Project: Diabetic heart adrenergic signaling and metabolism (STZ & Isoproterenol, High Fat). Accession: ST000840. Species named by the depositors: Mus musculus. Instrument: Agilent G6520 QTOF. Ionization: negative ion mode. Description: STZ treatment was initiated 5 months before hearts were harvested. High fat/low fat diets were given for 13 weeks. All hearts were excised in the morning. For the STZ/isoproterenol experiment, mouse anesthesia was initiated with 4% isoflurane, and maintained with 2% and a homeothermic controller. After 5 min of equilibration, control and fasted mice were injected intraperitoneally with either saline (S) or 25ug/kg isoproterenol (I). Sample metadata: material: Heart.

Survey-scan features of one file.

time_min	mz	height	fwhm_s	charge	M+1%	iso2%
16.12	465.253	8.6e2	32	-	-	-
16.12	403.002	8.1e2	56	-	-	-
16.12	288.067	7.7e2	14	-	-	-
16.12	532.310	7.3e2	10	-	-	-
16.14	361.192	8.1e2	16	-	-	-
16.14	248.975	7.4e2	33	-	-	-
16.16	504.297	1.3e3	45	-	-	-
16.16	491.267	1.3e3	30	-	-	-
16.16	312.909	1.1e3	22	-	-	-
16.16	255.236	9.5e2	25	-	-	-
16.16	671.345	6.9e2	14	-	-	-
16.17	418.239	9.3e2	14	-	-	-
16.17	448.272	9.1e2	27	-	-	-
16.17	289.065	8.4e2	8	-	-	-
16.19	339.034	1.4e3	10	-	-	-
16.19	347.094	1.2e3	18	-	-	-
16.19	406.250	8.4e2	49	-	-	-
16.19	132.868	8.4e2	18	-	-	-
16.21	419.257	8.1e2	15	-	-	-
16.21	603.960	7.2e2	25	-	-	-
16.22	275.105	1.1e3	8	-	-	-
16.22	283.265	8.2e2	33	-	-	-
16.24	272.885	1.7e3	215	-	-	-
16.24	249.041	1.4e3	20	-	-	-
16.24	263.009	1.1e3	35	-	-	-
16.24	293.894	9.5e2	7	-	-	-
16.24	270.899	9.4e2	10	-	-	-
16.26	491.274	1.2e3	14	-	-	-
16.29	635.358	1.7e3	265	-	-	-
16.29	391.254	7.1e2	8	-	-	-
16.29	212.932	7.0e2	31	-	-	-
16.31	211.080	1.2e3	98	-	-	-
16.31	540.057	1.1e3	28	-	-	-
16.31	347.095	1.1e3	12	-	-	-
16.31	477.271	1.1e3	9	-	-	-
16.31	276.053	8.7e2	14	-	-	-
16.31	446.243	8.2e2	11	-	-	-
16.32	249.038	1.5e3	23	-	-	-
16.34	156.947	1.2e3	29	-	-	-
16.34	517.278	9.5e2	8	-	-	-
